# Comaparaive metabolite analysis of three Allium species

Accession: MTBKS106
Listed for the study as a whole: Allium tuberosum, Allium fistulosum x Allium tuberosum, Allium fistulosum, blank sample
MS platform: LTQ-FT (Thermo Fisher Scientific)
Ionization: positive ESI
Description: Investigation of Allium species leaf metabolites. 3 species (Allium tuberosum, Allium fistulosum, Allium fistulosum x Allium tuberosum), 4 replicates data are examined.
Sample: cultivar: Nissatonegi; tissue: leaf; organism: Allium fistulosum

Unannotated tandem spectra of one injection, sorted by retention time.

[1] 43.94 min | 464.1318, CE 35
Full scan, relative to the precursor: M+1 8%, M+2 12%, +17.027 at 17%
177.2054 [37]
179.0517 [9]
180.0463 [9]
192.9147 [30]
194.0136 [21]
195.0272 [97]
196.2043 [11]
208.0970 [36]
209.0272 [100]
210.0944 [14]
211.0903 [27]
287.0015 [16]
288.1362 [9]
302.8444 [9]
324.7963 [14]
372.0691 [9]
383.4261 [10]
421.1888 [17]
437.1596 [13]
445.3128 [70]
446.2673 [43]
449.0386 [13]

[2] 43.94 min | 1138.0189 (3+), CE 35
962.5406 [17]
963.2004 [17]
997.9490 [23]
998.6638 [27]
1054.4626 [32]
1055.1299 [22]
1079.6370 [28]
1080.6539 [29]
1184.5306 [43]
1185.2755 [17]
1213.3533 [51]
1286.5032 [35]
1287.2059 [82]
1302.3533 [25]
1303.5171 [19]
1368.6147 [39]
1412.1525 [24]
1416.4725 [16]
1444.5040 [66]
1462.5017 [100]
1486.2954 [22]
1487.1902 [21]

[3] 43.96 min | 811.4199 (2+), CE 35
308.2935 [5]
666.1055 [17]
680.0768 [80]
680.9615 [14]
722.6567 [21]
727.7028 [5]
728.4916 [5]
736.3355 [89]
736.9988 [100]
737.9183 [6]
787.8554 [17]
788.5761 [20]
793.2004 [13]
794.0899 [7]
801.7155 [11]
994.4954 [8]
1065.4419 [13]
1066.4961 [7]
1164.5560 [27]
1165.5686 [14]
1221.5698 [10]
1222.5891 [7]

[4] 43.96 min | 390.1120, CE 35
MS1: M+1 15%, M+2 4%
136.9754 [35]
164.1052 [33]
165.0694 [14]
220.2515 [6]
246.1876 [7]
294.1916 [12]
308.0070 [59]
318.7017 [15]
327.3561 [8]
343.2692 [15]
345.1615 [8]
347.2414 [19]
348.2004 [12]
352.7407 [14]
353.3914 [7]
361.7903 [13]
364.7588 [7]
368.4317 [13]
371.3577 [11]
372.3084 [100]
376.1671 [11]
380.7077 [13]

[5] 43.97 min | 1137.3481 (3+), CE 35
798.6681 [12]
870.0604 [8]
894.4847 [11]
960.3109 [11]
962.4359 [19]
1000.9102 [27]
1006.6899 [30]
1008.8051 [7]
1046.8882 [17]
1052.0822 [8]
1066.4424 [12]
1079.7947 [100]
1093.9646 [15]
1115.6921 [14]
1119.1306 [19]
1120.0266 [23]
1213.1322 [29]
1286.2352 [38]
1287.3746 [10]
1444.2990 [53]
1445.4728 [12]
1979.8676 [8]

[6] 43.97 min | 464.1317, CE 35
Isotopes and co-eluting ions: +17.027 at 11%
177.0431 [22]
193.0160 [43]
194.0505 [33]
195.1086 [49]
209.2139 [100]
210.2183 [13]
211.2230 [25]
227.0650 [11]
280.1444 [11]
287.9948 [8]
309.1217 [8]
324.3373 [14]
351.1395 [8]
392.2007 [10]
405.1275 [7]
408.7007 [9]
427.8714 [23]
445.3167 [34]
446.2345 [62]
447.8459 [8]
449.1813 [14]
454.4085 [10]

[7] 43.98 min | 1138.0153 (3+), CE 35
820.0100 [27]
926.6302 [21]
997.6621 [33]
998.5908 [24]
1054.4183 [79]
1079.7128 [41]
1111.0624 [33]
1119.6722 [32]
1184.7296 [36]
1213.0255 [44]
1213.7350 [31]
1286.6133 [51]
1287.2632 [55]
1368.6998 [31]
1411.8223 [19]
1415.5109 [37]
1416.3824 [27]
1443.7178 [24]
1444.3246 [87]
1445.1896 [25]
1462.5985 [100]
1463.3241 [27]

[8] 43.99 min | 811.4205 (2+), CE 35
308.3205 [7]
666.0417 [19]
680.1031 [74]
681.0700 [17]
722.6587 [23]
728.0737 [8]
736.3563 [92]
737.0410 [100]
788.0966 [28]
789.0505 [6]
793.2148 [10]
793.9547 [8]
801.7328 [10]
994.3879 [7]
995.6116 [4]
1065.4722 [10]
1066.5902 [7]
1164.5107 [27]
1165.5344 [15]
1166.6028 [4]
1221.5513 [9]
1222.5051 [6]

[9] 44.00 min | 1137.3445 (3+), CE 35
573.0579 [5]
709.5473 [5]
798.3264 [7]
926.4344 [8]
962.3850 [10]
1031.6404 [6]
1040.6138 [9]
1044.6842 [5]
1054.1812 [11]
1079.6072 [100]
1091.6487 [10]
1109.9077 [30]
1119.4158 [20]
1120.1420 [7]
1159.3625 [17]
1286.4299 [5]
1287.5203 [8]
1369.0653 [6]
1411.5554 [5]
1444.1801 [29]
1445.1367 [5]
1462.3372 [14]

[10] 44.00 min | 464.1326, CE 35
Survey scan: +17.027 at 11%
177.2114 [15]
192.9875 [40]
194.0353 [28]
195.0698 [100]
206.9564 [7]
208.1103 [28]
209.0285 [81]
210.0087 [8]
211.2101 [9]
227.2105 [12]
288.1543 [11]
341.9855 [8]
384.1007 [11]
392.2788 [8]
403.4172 [9]
411.0013 [8]
421.1490 [14]
427.7260 [15]
431.4160 [12]
432.1418 [8]
445.3886 [47]
446.1808 [47]

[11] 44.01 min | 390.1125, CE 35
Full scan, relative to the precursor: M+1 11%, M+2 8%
137.1167 [22]
138.0299 [8]
165.1642 [18]
251.3126 [15]
264.0926 [11]
275.0514 [12]
296.0863 [22]
308.0138 [100]
309.7122 [8]
318.8157 [16]
321.9824 [24]
333.4142 [32]
348.0575 [10]
349.9213 [8]
357.1770 [9]
361.7776 [12]
371.1957 [41]
372.3418 [81]
373.9541 [23]
375.1538 [19]
376.0140 [10]
376.7769 [8]

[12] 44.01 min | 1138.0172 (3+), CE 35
820.2159 [33]
962.3988 [35]
985.3054 [29]
998.2529 [35]
1054.6149 [96]
1079.7126 [37]
1080.6782 [34]
1119.5425 [37]
1184.8396 [59]
1213.6089 [92]
1286.4983 [82]
1287.2861 [90]
1303.2601 [34]
1368.1793 [55]
1368.9236 [68]
1412.2062 [41]
1415.4232 [31]
1444.3989 [100]
1445.3055 [28]
1462.1821 [72]
1462.8947 [85]
1486.3618 [27]

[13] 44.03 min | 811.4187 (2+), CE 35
665.7552 [9]
666.5063 [13]
679.7539 [42]
680.4960 [46]
722.6381 [19]
727.6343 [8]
736.3879 [100]
737.0478 [72]
737.9327 [9]
788.1028 [24]
788.9420 [8]
793.2292 [12]
794.1389 [6]
801.6601 [11]
994.5419 [7]
1065.4967 [10]
1066.5004 [7]
1164.5107 [28]
1165.5382 [18]
1166.5612 [5]
1221.5464 [11]
1222.6619 [4]

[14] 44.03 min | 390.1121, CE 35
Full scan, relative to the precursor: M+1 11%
134.9530 [6]
164.1520 [35]
224.1403 [8]
250.2544 [21]
251.2115 [7]
261.7320 [11]
297.8877 [6]
308.0719 [100]
318.9451 [8]
333.1176 [7]
348.3547 [13]
349.0706 [11]
353.6605 [10]
357.4220 [11]
360.1065 [8]
362.0368 [16]
364.9214 [7]
368.1595 [11]
371.4040 [8]
372.3563 [68]
374.9716 [13]
380.7086 [21]

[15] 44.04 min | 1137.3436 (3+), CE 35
482.6872 [9]
693.1714 [10]
721.0190 [9]
978.4227 [14]
984.8564 [8]
994.9402 [9]
997.5614 [10]
1006.9801 [9]
1023.5776 [8]
1065.5487 [7]
1076.0896 [17]
1079.5665 [100]
1091.6630 [23]
1109.8678 [9]
1118.6495 [13]
1119.5286 [33]
1420.8406 [12]
1444.0753 [65]
1444.7251 [24]
1453.1958 [14]
1461.7928 [29]
1509.7402 [18]

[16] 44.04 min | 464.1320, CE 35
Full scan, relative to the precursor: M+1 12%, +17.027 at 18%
164.1064 [10]
177.1522 [39]
190.8387 [9]
193.0534 [52]
193.9834 [62]
195.0510 [100]
196.0991 [19]
207.1548 [20]
208.1350 [36]
209.1017 [56]
211.0638 [23]
307.2512 [11]
314.3697 [12]
415.2756 [13]
421.3109 [15]
422.8787 [15]
428.1911 [11]
431.1387 [10]
445.4156 [48]
446.1399 [31]
454.5139 [19]
464.1377 [23]

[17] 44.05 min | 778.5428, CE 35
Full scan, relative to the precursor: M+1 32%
336.1528 [17]
413.1953 [27]
500.5045 [66]
504.9938 [44]
518.3304 [100]
519.3416 [19]
595.1752 [23]
618.7154 [26]
633.1476 [17]
636.6069 [26]
637.4875 [18]
639.3412 [23]
734.2480 [20]
735.1358 [19]
742.5112 [28]
743.1364 [19]
751.4282 [18]
756.2908 [20]
760.0402 [82]
760.7978 [27]
761.7479 [42]
762.4374 [20]

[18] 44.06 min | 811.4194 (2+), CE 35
308.2690 [6]
666.0294 [25]
680.0801 [98]
681.0292 [18]
722.7241 [25]
727.8206 [10]
736.3378 [100]
736.9598 [71]
737.5707 [31]
787.7809 [16]
788.5292 [22]
793.1899 [13]
793.8821 [8]
801.7123 [9]
994.4124 [7]
1065.4714 [13]
1066.5820 [10]
1164.5745 [35]
1165.5852 [17]
1166.6865 [7]
1221.6028 [13]
1222.6372 [9]

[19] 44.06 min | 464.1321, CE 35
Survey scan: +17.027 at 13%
176.9557 [9]
193.1432 [19]
194.2416 [54]
195.1149 [100]
207.1711 [14]
209.1459 [55]
210.1308 [10]
211.0655 [21]
253.0662 [12]
288.1870 [12]
383.4282 [10]
414.4179 [9]
418.2507 [16]
426.0147 [13]
427.3726 [10]
428.1667 [14]
432.3385 [11]
436.1925 [25]
445.4634 [74]
446.7010 [49]
448.2821 [9]
448.9777 [12]

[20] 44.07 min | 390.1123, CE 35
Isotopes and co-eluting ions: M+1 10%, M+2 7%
137.0716 [48]
137.9712 [14]
164.1091 [29]
165.0151 [45]
178.9508 [18]
214.2584 [11]
224.1136 [11]
230.8086 [11]
250.0876 [12]
268.9433 [17]
308.0712 [100]
332.3419 [26]
350.1713 [14]
353.3654 [32]
355.9450 [14]
367.8988 [12]
371.3067 [21]
372.3292 [79]
373.2976 [13]
374.8300 [52]
375.7758 [26]
388.2812 [14]

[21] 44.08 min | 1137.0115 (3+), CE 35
831.4316 [5]
899.5167 [4]
926.7891 [4]
988.4008 [5]
993.7434 [7]
1008.5016 [15]
1023.7643 [6]
1033.5911 [4]
1066.0723 [6]
1079.6707 [100]
1091.6865 [10]
1109.6489 [5]
1119.3516 [19]
1184.7915 [15]
1213.1421 [9]
1222.5637 [5]
1286.2871 [6]
1368.3824 [15]
1411.8308 [5]
1444.1993 [33]
1449.6073 [6]
1462.7684 [5]

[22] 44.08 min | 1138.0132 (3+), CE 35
820.8849 [39]
962.3955 [60]
997.9154 [77]
998.6675 [70]
1054.5029 [64]
1079.6815 [81]
1080.7205 [40]
1119.6307 [38]
1185.2675 [35]
1212.9713 [83]
1213.7145 [77]
1286.6451 [74]
1287.3010 [55]
1303.3789 [60]
1368.8234 [58]
1412.1638 [90]
1415.2791 [45]
1416.3060 [68]
1444.0811 [100]
1444.9801 [81]
1462.0433 [64]
1462.8839 [86]

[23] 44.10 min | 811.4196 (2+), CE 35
456.3074 [3]
666.0788 [14]
680.1017 [48]
680.9470 [9]
722.5939 [12]
723.5867 [3]
727.8992 [7]
736.5947 [100]
737.5729 [19]
788.1428 [16]
789.0539 [4]
792.8843 [4]
793.6265 [7]
801.6804 [6]
994.4489 [4]
1065.5361 [7]
1066.5864 [5]
1164.5355 [15]
1165.5771 [9]
1166.5068 [3]
1221.5555 [7]
1222.6218 [4]

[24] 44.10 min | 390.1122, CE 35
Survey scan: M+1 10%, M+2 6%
119.0655 [18]
152.1812 [13]
164.0296 [65]
165.1457 [23]
165.9897 [15]
194.0624 [19]
206.2389 [14]
296.0856 [24]
307.9933 [100]
315.0952 [12]
322.0019 [35]
344.2554 [27]
347.2863 [15]
349.0311 [20]
354.1945 [13]
357.7049 [14]
359.4024 [16]
362.2456 [15]
371.3394 [62]
372.3778 [95]
375.0510 [33]
380.8123 [32]

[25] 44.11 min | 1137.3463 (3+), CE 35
606.6414 [17]
802.2626 [7]
824.3567 [13]
854.7596 [7]
911.1398 [7]
949.1908 [7]
965.5890 [8]
998.3175 [12]
1031.6676 [12]
1051.7703 [9]
1079.6359 [100]
1109.7722 [19]
1110.9882 [11]
1115.9537 [13]
1119.4895 [30]
1213.3054 [18]
1238.4132 [8]
1286.7068 [9]
1444.3627 [22]
1462.4171 [18]
1509.7394 [12]
1834.9431 [9]

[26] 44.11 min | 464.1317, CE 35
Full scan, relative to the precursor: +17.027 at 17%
177.0834 [40]
193.0654 [43]
195.1048 [100]
196.0864 [12]
207.0393 [21]
208.0758 [21]
209.0193 [91]
210.0753 [13]
211.1414 [14]
227.0504 [9]
251.9908 [13]
398.1928 [10]
404.3828 [11]
405.2091 [15]
416.8196 [10]
418.2622 [11]
427.3622 [12]
428.1911 [15]
432.7984 [9]
445.0285 [24]
446.3578 [33]
449.0623 [15]

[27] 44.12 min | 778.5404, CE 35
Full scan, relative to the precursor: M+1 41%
250.7190 [18]
359.2488 [13]
381.0784 [19]
467.1181 [13]
500.4077 [65]
503.1357 [28]
504.4573 [20]
518.2645 [54]
522.5942 [15]
538.4607 [22]
619.3685 [15]
639.2091 [23]
666.7188 [30]
695.8819 [19]
730.2928 [22]
731.4210 [16]
732.2006 [38]
736.3870 [14]
742.3307 [100]
750.5121 [31]
755.1157 [22]
760.4241 [81]

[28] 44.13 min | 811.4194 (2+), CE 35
665.8119 [8]
666.4977 [6]
680.0835 [49]
681.0523 [5]
722.6238 [13]
723.5773 [3]
727.6049 [5]
736.5737 [100]
737.5203 [20]
788.1370 [17]
789.1292 [4]
793.1390 [7]
794.0620 [6]
801.7470 [6]
994.4488 [3]
1065.4945 [8]
1066.4594 [5]
1164.5409 [16]
1165.5461 [8]
1166.5778 [4]
1221.5526 [7]
1222.6226 [4]

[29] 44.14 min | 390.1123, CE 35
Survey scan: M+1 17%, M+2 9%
119.0201 [4]
137.1321 [32]
141.8132 [5]
153.1573 [4]
165.1037 [11]
166.1222 [9]
184.1877 [7]
220.2163 [5]
245.1200 [6]
263.1572 [4]
307.9284 [100]
317.1716 [7]
321.9652 [29]
329.2262 [9]
343.4046 [5]
353.0718 [4]
363.7886 [5]
371.3441 [17]
372.2770 [61]
375.1546 [8]
375.9314 [10]
383.6507 [8]

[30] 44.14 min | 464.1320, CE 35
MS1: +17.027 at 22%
177.1493 [29]
193.0975 [41]
194.1371 [26]
195.1067 [100]
196.1702 [14]
207.2168 [12]
208.0115 [27]
209.1485 [61]
210.0981 [19]
210.9673 [11]
225.8980 [10]
253.1659 [7]
267.2566 [8]
359.7639 [11]
405.4063 [15]
427.6682 [14]
430.4362 [13]
432.4869 [14]
436.1430 [13]
445.0575 [39]
446.1830 [16]
447.1672 [13]

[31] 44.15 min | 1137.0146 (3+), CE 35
356.1369 [15]
897.7908 [14]
1034.3167 [19]
1034.9956 [16]
1054.3782 [13]
1079.5847 [63]
1082.0095 [13]
1091.4330 [29]
1119.5430 [36]
1120.4387 [14]
1213.4758 [12]
1286.2487 [14]
1287.3170 [22]
1368.5498 [17]
1411.9034 [17]
1443.9266 [100]
1444.6174 [62]
1461.9359 [13]
1462.7456 [52]
1518.4614 [28]
1594.7783 [12]
1979.2927 [12]

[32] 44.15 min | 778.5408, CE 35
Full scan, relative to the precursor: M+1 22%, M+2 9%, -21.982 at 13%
241.9116 [10]
283.0053 [14]
288.2993 [19]
369.9630 [12]
427.9208 [10]
500.2847 [100]
518.3376 [33]
518.9377 [10]
532.0183 [13]
551.8199 [18]
553.6710 [18]
619.8748 [10]
654.0964 [11]
660.9507 [9]
703.5640 [17]
733.7281 [24]
741.3940 [10]
742.5799 [13]
750.0403 [9]
754.5582 [20]
760.5272 [24]
761.1983 [10]

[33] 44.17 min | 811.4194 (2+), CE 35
665.8060 [9]
666.5600 [7]
680.0476 [45]
681.1019 [9]
722.6008 [14]
723.4435 [3]
728.1037 [4]
736.5832 [100]
737.5606 [17]
787.8351 [12]
788.6122 [9]
793.0809 [5]
793.7808 [6]
801.6912 [8]
994.4420 [4]
1065.4404 [8]
1066.5310 [4]
1164.5886 [15]
1165.5869 [12]
1166.5417 [4]
1221.5812 [6]
1222.7001 [4]

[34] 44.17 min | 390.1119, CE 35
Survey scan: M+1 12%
132.0802 [17]
137.0744 [47]
165.1228 [54]
190.0747 [17]
208.9814 [16]
243.0954 [19]
250.2900 [17]
255.0346 [25]
307.9962 [100]
318.1290 [20]
321.9142 [42]
344.3020 [18]
346.4081 [34]
348.9656 [33]
360.1908 [21]
369.0434 [21]
371.4452 [24]
372.2598 [90]
374.8751 [40]
375.7253 [23]
377.8475 [24]
380.7397 [25]

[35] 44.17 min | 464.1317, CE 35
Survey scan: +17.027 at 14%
191.2470 [15]
192.9431 [10]
193.9465 [42]
195.0054 [100]
196.0168 [12]
208.0893 [25]
208.9850 [59]
210.1071 [8]
211.0871 [8]
215.1293 [9]
268.1217 [9]
307.2057 [8]
388.6847 [11]
415.2436 [16]
420.8853 [18]
429.3381 [8]
440.8739 [8]
443.1439 [7]
446.4440 [7]
448.9290 [10]
455.4686 [14]
456.9654 [7]

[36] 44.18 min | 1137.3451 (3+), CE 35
819.8990 [23]
870.0951 [19]
962.6144 [17]
964.9728 [31]
997.5380 [31]
1012.7617 [16]
1079.0774 [27]
1079.7864 [100]
1091.5885 [23]
1119.5820 [89]
1185.3722 [18]
1213.3054 [19]
1286.4460 [49]
1367.8073 [23]
1368.7413 [19]
1443.9896 [51]
1444.9137 [44]
1461.9418 [56]
1501.3219 [36]
1509.6411 [16]
1518.5001 [18]
1560.5385 [20]

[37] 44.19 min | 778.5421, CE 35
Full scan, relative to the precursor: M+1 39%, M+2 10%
281.0402 [19]
355.1610 [19]
422.4376 [22]
431.0676 [42]
448.3539 [17]
480.4297 [23]
497.4854 [19]
500.4869 [97]
510.1670 [20]
518.4757 [100]
521.6600 [24]
528.4680 [31]
540.5316 [45]
580.8010 [37]
613.2127 [23]
622.0617 [19]
637.5112 [22]
673.4250 [28]
726.7066 [23]
742.5497 [46]
760.4092 [30]
761.1287 [19]

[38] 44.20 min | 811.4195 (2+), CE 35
666.0610 [14]
680.0718 [50]
681.0836 [6]
722.3730 [7]
723.0801 [9]
727.7034 [3]
736.5839 [100]
737.5100 [21]
788.2053 [20]
789.0916 [5]
792.8245 [4]
793.7084 [6]
801.7110 [5]
994.4565 [4]
995.5469 [3]
1065.5083 [6]
1066.5538 [4]
1164.5547 [15]
1165.5223 [11]
1166.5405 [3]
1221.5688 [6]
1222.5865 [5]

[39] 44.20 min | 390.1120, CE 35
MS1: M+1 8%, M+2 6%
119.8851 [6]
137.1543 [52]
138.0227 [19]
164.0952 [20]
165.1951 [24]
178.1471 [12]
182.2359 [8]
207.1694 [9]
223.2371 [7]
251.1306 [9]
282.8955 [7]
287.3321 [7]
292.1198 [8]
307.9824 [100]
317.2737 [10]
319.1652 [23]
327.1809 [6]
363.2691 [7]
371.2896 [26]
372.3115 [44]
375.9582 [29]
386.8958 [9]

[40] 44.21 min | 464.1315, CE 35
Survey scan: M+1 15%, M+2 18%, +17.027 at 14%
176.9563 [15]
179.1918 [10]
192.1143 [12]
193.1313 [42]
194.0925 [42]
195.0706 [100]
196.0346 [16]
208.1964 [25]
209.0257 [57]
210.8255 [26]
226.9878 [23]
251.1851 [10]
268.2251 [11]
332.1319 [15]
336.2838 [20]
406.4854 [14]
417.8602 [10]
427.2801 [21]
428.0608 [25]
432.4856 [14]
445.3318 [74]
446.2062 [35]

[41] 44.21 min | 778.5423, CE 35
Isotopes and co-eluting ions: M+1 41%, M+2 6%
250.1242 [20]
281.1369 [34]
281.9976 [14]
341.3177 [22]
343.2060 [19]
372.9891 [16]
377.7233 [15]
381.0552 [14]
441.4332 [25]
500.2887 [100]
504.7820 [32]
518.4026 [45]
525.1151 [20]
576.0532 [16]
600.9818 [14]
696.6919 [22]
702.1398 [19]
713.4677 [52]
728.5174 [31]
748.6308 [26]
760.3104 [82]
761.6243 [15]

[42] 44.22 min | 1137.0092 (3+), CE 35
533.1721 [10]
819.5171 [10]
912.4033 [16]
962.6300 [14]
994.6233 [9]
1007.0641 [10]
1008.8101 [23]
1040.4517 [46]
1076.0463 [17]
1079.6663 [100]
1091.6169 [18]
1109.8862 [16]
1118.6084 [26]
1119.5725 [34]
1196.8369 [10]
1213.2856 [20]
1286.8010 [30]
1368.2288 [43]
1410.9552 [12]
1444.1952 [51]
1463.0594 [10]
1559.9164 [14]

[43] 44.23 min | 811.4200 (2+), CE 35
665.8453 [7]
666.5209 [6]
680.1138 [47]
681.0176 [9]
722.6022 [11]
727.6037 [4]
736.6240 [100]
737.5331 [16]
787.8412 [10]
788.5295 [14]
793.2532 [7]
794.0889 [6]
801.7457 [7]
994.4863 [4]
995.4371 [2]
1065.4192 [9]
1066.4639 [3]
1164.5225 [15]
1165.5674 [10]
1166.5378 [2]
1221.5825 [6]
1222.6208 [3]

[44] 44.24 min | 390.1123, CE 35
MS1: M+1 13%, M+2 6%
120.1540 [16]
153.1833 [25]
162.0187 [10]
164.0909 [36]
207.0875 [27]
231.2369 [15]
244.2227 [10]
258.1299 [10]
265.0576 [11]
302.0710 [12]
308.0736 [100]
349.1180 [21]
354.1403 [24]
357.3919 [12]
360.3328 [15]
361.1859 [18]
362.0811 [12]
364.1349 [16]
371.1781 [48]
372.2248 [48]
374.9790 [28]
376.0751 [22]

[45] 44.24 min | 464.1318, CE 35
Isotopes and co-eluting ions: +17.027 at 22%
177.1444 [17]
193.1619 [27]
194.0423 [18]
195.1487 [81]
208.1800 [13]
209.1142 [100]
210.9554 [13]
225.2525 [9]
227.0248 [8]
267.0485 [7]
333.1235 [8]
415.6877 [12]
419.6996 [6]
427.3474 [7]
428.3073 [13]
431.2942 [6]
432.2920 [8]
435.4567 [16]
445.3173 [44]
454.4118 [16]
459.9340 [5]
461.9852 [12]

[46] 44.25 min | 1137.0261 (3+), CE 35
374.1288 [7]
961.6743 [8]
985.5109 [14]
1000.5499 [13]
1040.5955 [9]
1054.1439 [8]
1079.5695 [100]
1080.5682 [22]
1109.6033 [9]
1119.2001 [17]
1119.9460 [25]
1212.6912 [24]
1286.9790 [22]
1367.7703 [16]
1443.9012 [60]
1444.7576 [24]
1453.4652 [11]
1454.3102 [8]
1462.0026 [12]
1462.7703 [24]
1519.5045 [19]
1559.9303 [7]

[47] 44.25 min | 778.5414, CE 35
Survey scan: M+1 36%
357.2855 [14]
403.9565 [13]
411.1086 [29]
415.1924 [21]
463.0895 [13]
499.7839 [29]
500.5554 [33]
505.0715 [19]
518.3015 [100]
553.9363 [17]
567.3621 [12]
570.3877 [18]
615.6735 [15]
656.5543 [20]
673.1470 [27]
703.5954 [18]
741.6728 [14]
742.6275 [35]
743.4562 [16]
744.5910 [13]
759.3941 [19]
760.5393 [32]

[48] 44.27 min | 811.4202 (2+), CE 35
308.2043 [5]
666.0601 [20]
680.0743 [73]
681.0403 [16]
722.6219 [17]
723.7496 [3]
727.8139 [10]
736.3289 [83]
737.0859 [100]
787.7950 [14]
788.5997 [24]
793.1590 [12]
794.1000 [8]
801.7681 [9]
994.3780 [5]
1065.4117 [10]
1066.5332 [5]
1164.5503 [23]
1165.5542 [14]
1166.5197 [4]
1221.5927 [8]
1222.5459 [6]

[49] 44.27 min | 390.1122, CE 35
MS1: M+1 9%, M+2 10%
119.0598 [14]
137.0906 [12]
138.1805 [6]
149.1137 [6]
153.1237 [5]
164.1407 [13]
165.2124 [30]
189.2257 [5]
294.3074 [11]
297.3327 [13]
307.9459 [100]
308.8342 [15]
333.3801 [7]
334.3062 [11]
354.3262 [7]
358.2778 [7]
361.9934 [6]
368.3186 [8]
371.3009 [34]
372.3379 [35]
381.0663 [9]
383.8598 [6]

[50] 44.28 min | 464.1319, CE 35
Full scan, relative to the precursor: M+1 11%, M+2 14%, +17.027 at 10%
177.0484 [15]
192.0456 [12]
193.0421 [30]
194.1741 [33]
195.0955 [100]
196.0332 [14]
207.2366 [13]
208.2013 [42]
209.0803 [87]
210.0138 [15]
211.1035 [24]
219.1422 [9]
226.2217 [14]
288.1761 [9]
336.3143 [12]
372.2188 [10]
403.2187 [10]
431.6932 [9]
438.7383 [12]
445.2069 [66]
446.3846 [29]
449.0229 [19]

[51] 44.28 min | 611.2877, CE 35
195.0455 [11]
196.0747 [5]
236.1370 [7]
237.1859 [3]
365.1915 [7]
366.2420 [11]
367.2331 [3]
368.1539 [5]
369.2189 [9]
397.2382 [39]
398.2529 [100]
399.2438 [15]
435.2166 [3]
436.1689 [7]
437.1450 [13]
448.2146 [43]
449.1885 [97]
450.2953 [21]
578.2350 [32]
579.2638 [8]
592.2591 [4]
593.3203 [4]

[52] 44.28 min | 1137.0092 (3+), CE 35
863.7041 [15]
935.9958 [16]
966.7588 [17]
997.6318 [17]
1035.5312 [19]
1051.7502 [15]
1079.5601 [100]
1080.9187 [15]
1091.7362 [15]
1109.6357 [24]
1119.5123 [47]
1212.5000 [14]
1286.6956 [18]
1287.4486 [35]
1302.1421 [16]
1368.4540 [20]
1444.0553 [71]
1444.9319 [32]
1461.7699 [53]
1463.0909 [18]
1501.1393 [14]
1518.8396 [19]

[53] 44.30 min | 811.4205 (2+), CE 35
308.3076 [5]
666.0515 [24]
679.8436 [44]
680.4958 [51]
722.6237 [19]
727.5607 [8]
736.2896 [100]
737.0204 [99]
738.0598 [7]
788.1714 [39]
789.0613 [6]
793.2524 [16]
793.9546 [8]
801.7385 [11]
994.4427 [5]
1065.4347 [11]
1066.4717 [7]
1164.5364 [25]
1165.5291 [17]
1166.6338 [5]
1221.6312 [13]
1222.5070 [8]

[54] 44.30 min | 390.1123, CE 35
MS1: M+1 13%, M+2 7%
137.1193 [10]
149.9307 [15]
165.2118 [15]
243.0978 [10]
253.0434 [8]
261.8810 [10]
282.1787 [8]
297.3494 [12]
298.0545 [35]
298.7306 [9]
306.8347 [14]
308.0025 [100]
322.0885 [36]
343.9376 [18]
346.3222 [8]
348.4130 [13]
369.2171 [8]
371.2641 [33]
372.1965 [53]
375.0541 [16]
382.1591 [38]
390.1151 [12]

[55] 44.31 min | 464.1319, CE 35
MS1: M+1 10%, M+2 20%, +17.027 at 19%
177.1722 [13]
193.0766 [31]
194.0769 [52]
195.1105 [100]
196.0800 [9]
209.1847 [94]
210.1245 [7]
211.0852 [8]
227.0996 [6]
329.9495 [7]
371.7292 [10]
403.4746 [7]
418.3398 [6]
427.1879 [9]
428.0533 [17]
435.3150 [11]
436.0661 [18]
445.4190 [42]
446.3904 [26]
449.0847 [7]
449.9204 [7]
454.8609 [15]

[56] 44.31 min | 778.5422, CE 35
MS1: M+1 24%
371.2410 [14]
430.2976 [32]
436.1221 [29]
470.4743 [36]
483.1591 [13]
500.4144 [100]
505.2286 [14]
516.1854 [18]
518.1167 [35]
559.4506 [26]
595.3762 [16]
618.6072 [37]
629.5648 [16]
634.3922 [20]
683.4578 [18]
693.7011 [30]
700.5963 [14]
741.9208 [17]
742.5613 [20]
759.3448 [26]
760.3913 [75]
761.3644 [17]

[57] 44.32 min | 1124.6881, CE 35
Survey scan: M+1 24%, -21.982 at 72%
863.4618 [3]
864.6494 [2]
994.6798 [7]
995.5920 [7]
1037.6796 [3]
1038.6981 [4]
1065.5884 [100]
1066.6234 [99]
1067.6997 [5]
1095.6630 [4]
1096.7561 [3]
1105.6471 [20]
1106.6772 [25]

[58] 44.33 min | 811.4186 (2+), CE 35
666.0198 [12]
667.1207 [4]
679.7535 [25]
680.5104 [29]
681.5041 [3]
722.6620 [12]
727.6357 [4]
736.5951 [100]
737.4769 [19]
788.0938 [20]
789.0081 [5]
793.1738 [8]
793.9338 [3]
801.3904 [3]
802.0076 [4]
994.4295 [4]
1065.5249 [7]
1066.4878 [3]
1164.5288 [15]
1165.5288 [10]
1221.5830 [7]
1222.6646 [4]

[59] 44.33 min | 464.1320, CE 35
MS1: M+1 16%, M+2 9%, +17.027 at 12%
176.9780 [17]
178.0896 [8]
192.0264 [8]
193.0295 [34]
194.1655 [39]
195.0134 [100]
196.1007 [8]
208.1107 [29]
209.1449 [86]
210.1243 [28]
211.0609 [11]
219.1418 [8]
259.2450 [9]
326.3398 [8]
333.2681 [15]
390.7927 [8]
393.1691 [10]
428.1746 [10]
445.0595 [26]
446.1547 [42]
449.0024 [12]
454.9981 [11]

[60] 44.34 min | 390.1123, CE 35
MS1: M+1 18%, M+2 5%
137.0892 [46]
165.0878 [17]
233.1741 [7]
271.8195 [6]
307.9551 [100]
309.0518 [5]
311.1878 [7]
318.9488 [8]
321.7776 [13]
335.1792 [14]
344.2543 [32]
346.2498 [7]
358.3022 [7]
361.3377 [13]
371.2539 [19]
372.2909 [66]
373.1129 [6]
375.2042 [14]
375.9553 [8]
380.9252 [13]
382.3776 [14]
384.2878 [9]

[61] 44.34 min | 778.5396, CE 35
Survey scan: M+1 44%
249.0150 [24]
268.0469 [21]
281.1819 [48]
282.0163 [26]
283.0265 [38]
341.0341 [16]
354.6516 [17]
371.0618 [15]
429.3381 [15]
446.2424 [54]
500.3217 [34]
504.8537 [17]
518.1230 [26]
554.3166 [22]
576.9309 [17]
617.9004 [17]
732.3751 [19]
742.4841 [100]
754.7639 [32]
757.3405 [23]
759.5845 [40]
760.3806 [87]

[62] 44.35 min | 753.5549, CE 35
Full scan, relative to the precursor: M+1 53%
315.1890 [15]
348.9773 [31]
427.0884 [25]
429.0920 [22]
477.4390 [18]
500.3486 [29]
501.3013 [16]
532.1539 [19]
586.3748 [12]
596.1323 [36]
601.7083 [29]
612.5777 [17]
627.3335 [12]
639.8248 [19]
696.6938 [16]
700.4145 [26]
704.0593 [20]
709.5024 [13]
717.7687 [19]
721.9822 [20]
735.3089 [100]
736.6937 [51]

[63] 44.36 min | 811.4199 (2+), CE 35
666.1033 [20]
679.8193 [47]
680.5059 [51]
722.3946 [16]
723.0356 [13]
727.8725 [10]
736.3291 [84]
737.0041 [100]
737.9110 [6]
787.8911 [16]
788.5931 [18]
793.1943 [11]
794.1144 [6]
801.7034 [11]
994.5289 [6]
995.4743 [4]
1065.4556 [15]
1066.5034 [7]
1164.5554 [29]
1165.5824 [20]
1221.6057 [13]
1222.6511 [9]
